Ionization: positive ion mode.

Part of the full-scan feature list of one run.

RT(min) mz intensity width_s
0.54 112.050 2.6e4 2
0.55 192.159 3.0e4 2
0.55 174.992 1.6e5 3
0.55 219.020 1.5e5 1
0.55 113.964 3.5e4 182
0.55 110.009 3.5e4 81
0.55 237.030 3.4e4 2
0.55 152.003 3.2e4 3
0.55 201.007 3.1e4 2
0.55 170.012 2.9e4 3
0.55 110.976 2.8e4 3
0.55 226.961 2.6e4 3
0.56 169.037 1.6e5 2
0.56 188.024 3.3e4 3
0.56 204.125 3.3e5 2
0.57 123.056 6.9e5 2
0.58 133.033 8.6e4 2
0.58 150.059 3.8e4 3
0.60 159.027 1.9e5 3
0.60 137.320 4.5e4 2
0.60 137.048 2.8e6 3
0.60 220.999 1.1e5 3
0.60 119.036 5.3e4 3
0.68 348.069 4.4e4 4
0.68 153.041 2.5e5 3
0.75 141.958 3.4e4 88
0.76 202.180 4.6e5 5
0.82 152.056 3.0e4 9
0.83 269.160 5.3e4 3
0.83 113.035 2.8e4 6
0.84 329.031 7.4e4 6
0.84 261.057 4.4e4 6
0.84 267.059 1.2e5 5
0.86 123.044 7.2e4 4
0.86 119.050 5.8e4 4
0.86 147.044 4.8e4 4
0.86 136.076 1.7e5 4
0.86 165.054 1.4e5 4
0.86 182.082 1.0e5 4
0.91 189.007 3.1e4 3
1.00 132.102 4.7e4 3
1.00 216.053 4.4e4 4
1.00 86.096 2.6e4 3
1.02 214.917 1.2e6 1
1.02 84.958 1.1e6 1
1.02 186.922 2.5e5 2
1.02 344.876 2.2e5 2
1.02 298.041 1.2e5 1
1.02 232.927 1.1e5 3
1.02 279.092 7.7e4 1
1.02 241.978 4.5e4 1
1.02 316.052 4.3e4 1
1.02 88.951 3.0e4 1
1.13 236.070 3.0e4 3
1.25 268.103 4.8e4 5
1.37 236.073 3.3e4 25
1.44 306.081 6.0e4 7
1.46 574.161 3.8e4 4
1.46 152.058 2.9e5 5
1.46 284.099 4.3e4 6
1.47 137.047 9.0e5 6
1.47 353.041 4.0e4 6
1.47 220.999 2.9e4 6
1.47 291.070 4.0e5 8
1.47 559.150 3.1e5 4
1.49 307.045 1.0e5 9
1.52 214.917 1.1e6 1
1.52 84.959 1.1e6 1
1.52 344.876 2.0e5 2
1.52 298.042 1.1e5 1
1.52 232.927 1.1e5 1
1.52 279.093 7.5e4 2
1.52 316.052 4.1e4 1
1.52 88.950 2.9e4 2
1.52 445.186 2.6e4 2
1.53 214.090 7.8e4 415
1.68 236.073 3.2e4 11
1.75 143.998 1.5e5 52
1.75 128.019 2.6e4 78
1.77 137.046 4.2e4 4
1.77 275.073 3.0e4 5
1.77 188.065 3.0e4 4
1.88 356.383 3.0e4 4
1.89 614.776 6.9e4 3
1.89 631.802 6.1e4 3
1.89 347.378 3.9e4 3
1.89 356.386 3.1e4 3
1.89 636.759 7.0e4 3
1.90 779.851 4.1e4 2
1.90 120.082 2.4e6 3
1.90 166.086 4.1e5 2
1.90 103.055 3.6e5 2
1.90 95.049 4.2e4 2
1.90 250.038 4.0e4 2
1.90 118.065 3.3e4 2
1.90 120.338 3.0e4 2
1.90 149.060 2.6e4 3
1.93 320.096 1.1e5 2
1.97 488.231 2.9e4 2
1.98 265.080 2.8e4 2
1.99 821.880 3.2e4 2
2.02 214.917 1.2e6 1
2.02 84.958 1.1e6 1
2.02 344.876 2.0e5 1
2.02 232.927 1.1e5 2
2.02 298.042 8.7e4 1
2.02 279.092 6.3e4 1
2.02 173.130 4.1e4 2
2.02 316.053 3.4e4 2
2.04 427.226 1.1e5 2
2.04 315.678 3.0e4 3
2.05 187.099 3.9e4 2
2.07 358.696 6.8e4 2
2.07 295.127 5.9e4 2
2.09 427.141 7.4e4 2
2.10 172.073 1.3e5 2
2.10 128.044 3.0e4 2
2.11 217.104 1.3e5 2
2.12 230.141 9.7e4 2
2.12 279.157 5.2e4 2
2.13 384.116 2.7e4 2
2.15 347.851 2.6e4 2
2.22 232.154 9.8e4 2
2.22 334.159 4.0e4 2
2.22 297.169 3.3e4 2
2.22 213.157 3.1e4 3
2.23 365.213 2.0e6 2
2.23 517.261 2.6e5 2
2.23 384.185 1.5e5 2
2.23 729.412 1.3e5 2
2.23 630.342 8.1e4 2
2.23 356.206 4.4e4 2
2.23 213.162 3.3e4 3
2.23 365.557 3.0e4 2
2.23 256.459 5.9e4 2
2.24 302.198 1.2e5 2
2.26 391.228 1.9e5 2
2.26 266.648 1.1e5 2
2.26 390.213 7.3e4 2
2.26 532.286 7.1e4 2
2.26 285.622 5.4e4 2
2.26 461.252 3.7e4 2
2.26 586.336 3.2e4 2
2.26 576.251 2.9e4 2
2.26 461.246 3.6e4 3
2.27 476.761 3.7e5 2
2.27 318.177 2.2e5 2
2.27 330.823 5.2e4 2
2.27 312.172 3.8e4 2
2.27 251.629 3.3e4 2
2.27 502.252 2.9e4 2
2.28 495.731 4.2e4 2
2.28 451.265 3.0e4 2
2.28 502.246 2.6e4 2
2.28 291.103 1.1e5 2
2.29 340.683 5.5e4 3
2.29 446.261 3.0e4 3
2.30 261.130 9.4e4 2
2.32 348.176 3.8e4 2
2.33 485.359 6.1e4 2
2.33 188.071 1.1e6 2
2.33 146.060 1.5e5 2
2.33 118.066 8.1e4 2
2.33 205.097 4.1e4 2
2.33 243.181 4.0e4 2
2.33 170.060 3.0e4 2
2.36 325.522 3.2e4 2
2.39 534.288 3.8e4 2
2.42 368.226 5.8e4 2
2.42 269.160 5.7e4 2
2.44 305.158 6.6e4 2
2.47 506.520 4.3e4 2
2.47 506.269 3.5e4 3
2.48 458.553 1.4e5 2
2.48 687.324 5.8e4 2
2.48 471.203 4.6e4 2
2.50 174.021 3.2e4 2
2.50 520.243 2.9e4 3
2.52 214.917 1.2e6 1
2.52 84.958 1.1e6 1
2.52 186.922 2.3e5 2
2.52 232.927 1.2e5 2
2.52 298.042 8.1e4 3
2.52 279.094 7.5e4 1
2.52 213.983 5.4e4 2
2.52 241.978 4.3e4 2
2.52 316.053 2.9e4 2
2.53 510.585 1.6e6 2
2.53 765.370 2.2e5 1
2.53 392.677 1.5e5 2
2.53 392.928 1.2e5 2
2.53 535.878 3.5e4 2
2.53 402.164 2.8e4 3
2.53 523.234 1.7e5 2
2.53 517.908 4.0e4 2
2.53 784.344 3.5e4 2
2.54 396.872 4.7e4 2
2.56 349.183 6.1e4 2
2.56 327.200 2.8e4 2
2.59 583.277 4.5e4 2
